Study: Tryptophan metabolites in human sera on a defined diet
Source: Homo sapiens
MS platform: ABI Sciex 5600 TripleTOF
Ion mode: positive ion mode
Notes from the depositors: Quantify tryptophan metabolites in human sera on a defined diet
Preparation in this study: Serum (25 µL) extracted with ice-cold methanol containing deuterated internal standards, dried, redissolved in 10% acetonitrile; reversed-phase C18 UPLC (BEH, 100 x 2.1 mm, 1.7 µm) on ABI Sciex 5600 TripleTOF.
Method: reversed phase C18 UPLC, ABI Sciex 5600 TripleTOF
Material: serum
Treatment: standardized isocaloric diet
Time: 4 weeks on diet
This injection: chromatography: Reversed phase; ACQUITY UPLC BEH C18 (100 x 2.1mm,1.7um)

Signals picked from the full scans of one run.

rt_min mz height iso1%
16.48 193.164 2.8e3 -
16.48 334.312 2.6e3 24
16.48 378.308 2.1e3 -
16.48 403.403 1.8e3 22
16.48 183.157 1.4e3 -
16.52 435.327 2.5e3 23
16.52 268.294 1.4e3 -
16.60 228.221 3.0e3 17
16.60 487.422 2.9e3 29
16.60 443.390 2.2e3 24
16.60 399.357 1.5e3 -
16.60 250.206 1.3e3 22
16.60 226.206 1.1e3 -
16.64 279.265 3.1e4 25
16.64 261.252 2.1e3 -
16.71 338.383 4.1e4 28
16.71 437.342 8.8e3 22
16.71 328.303 4.7e3 41
16.71 184.093 4.6e3 8
16.71 474.527 3.2e3 38
16.71 357.295 2.1e3 51
16.71 257.204 1.3e3 -
16.71 236.264 1.3e3 13
16.75 329.311 4.4e4 44
16.75 336.366 2.1e3 24
16.75 365.346 1.3e3 41
16.87 256.292 3.2e5 -
16.87 257.296 1.1e5 10
16.87 255.486 4.5e3 -
16.87 278.277 2.6e3 -
16.87 334.311 1.9e3 23
16.91 380.324 8.8e3 28
16.91 200.186 7.3e3 -
16.91 222.171 4.9e3 -
16.91 216.183 4.5e3 -
16.91 193.165 4.1e3 -
16.91 183.157 3.8e3 -
16.91 334.314 3.3e3 14
16.91 198.169 1.8e3 -
16.91 419.366 1.6e3 15
16.91 165.144 1.3e3 -
16.94 356.338 1.3e4 51
16.94 281.280 1.1e3 21
16.94 229.241 1.1e3 -
17.02 283.295 1.2e3 19
17.06 413.317 6.7e4 -
17.06 399.374 4.5e3 -
17.10 391.333 3.2e4 27
17.14 149.038 4.0e3 9
17.14 279.192 3.9e3 20
17.14 261.179 3.2e3 19
17.14 352.259 1.5e3 -
17.17 436.397 2.6e3 29
17.17 113.142 1.5e3 11
17.21 414.322 2.3e4 13
17.29 311.332 1.6e3 -
17.44 283.016 3.0e4 -
17.44 283.174 7.3e3 -
17.44 283.797 6.0e3 -
17.48 282.311 5.1e5 -
17.48 283.315 1.9e5 12
17.48 265.283 2.3e4 29
17.48 247.269 1.2e4 26
17.48 304.297 9.5e3 27
17.48 281.423 9.2e3 -
17.48 329.288 4.3e3 23
17.48 226.241 1.1e3 -
17.52 160.633 1.6e3 -
17.52 270.310 1.3e3 -
17.52 198.205 1.2e3 -
17.56 269.258 9.9e3 19
17.56 237.248 3.9e3 25
17.56 255.260 3.7e3 -
17.56 219.234 1.2e3 -
17.63 54.012 1.2e4 -
17.67 369.397 3.7e3 -
17.67 356.338 1.5e3 -
17.67 122.107 1.5e3 17
17.67 353.845 1.4e3 52
17.75 313.311 1.7e3 -
17.79 282.311 2.3e5 -
17.83 284.318 8.6e3 11
17.83 265.283 8.2e3 -
17.83 283.017 5.5e3 -
17.83 304.297 4.9e3 29
17.83 247.270 4.1e3 19
17.83 281.423 3.2e3 -
17.83 266.287 2.6e3 7
17.83 283.173 1.4e3 -
17.94 283.315 8.8e4 -
17.94 56.053 1.8e3 -
18.02 305.283 1.9e4 23
18.02 287.270 2.5e3 19
18.02 358.688 1.8e3 -
18.13 353.343 3.1e3 -
18.13 177.146 1.4e3 -
18.17 343.328 6.6e4 13
18.21 352.335 1.4e3 41
18.25 371.311 3.5e3 51
18.25 308.331 2.0e3 34
18.25 380.299 1.3e3 -
18.29 264.299 2.2e3 30
18.32 343.830 4.2e4 4
18.32 184.093 4.4e3 11
18.32 319.301 1.2e3 27
18.40 270.311 4.3e3 20
18.40 322.303 1.2e3 34
18.44 281.280 4.0e4 22
18.44 263.267 3.9e4 19
18.44 413.318 1.0e4 28
18.44 245.255 7.5e3 20
18.44 357.344 4.1e3 29
18.44 339.330 2.0e3 17
18.44 337.207 2.0e3 24
18.44 211.192 1.7e3 24
18.44 225.210 1.5e3 25
18.44 197.175 1.4e3 -
18.44 303.265 1.4e3 -
18.44 179.162 1.2e3 -
18.44 185.173 1.2e3 -
18.44 265.278 1.2e3 -
18.44 385.393 1.2e3 -
18.48 193.179 1.4e3 17
18.59 331.303 4.9e3 26
18.59 282.312 3.0e3 24
18.67 308.331 2.5e3 22
18.71 370.401 1.3e3 -
18.82 122.107 1.6e3 -
18.90 369.397 4.5e3 -
19.01 351.328 2.4e3 42
19.05 342.321 3.9e4 47
19.09 370.304 9.4e3 47
19.09 408.360 7.3e3 24
19.09 228.221 3.7e3 16
19.09 226.206 3.2e3 19
19.09 60.048 1.9e3 -
19.09 379.292 1.6e3 48
19.09 209.177 1.1e3 -
19.09 250.207 1.1e3 20
19.13 362.314 1.3e3 42
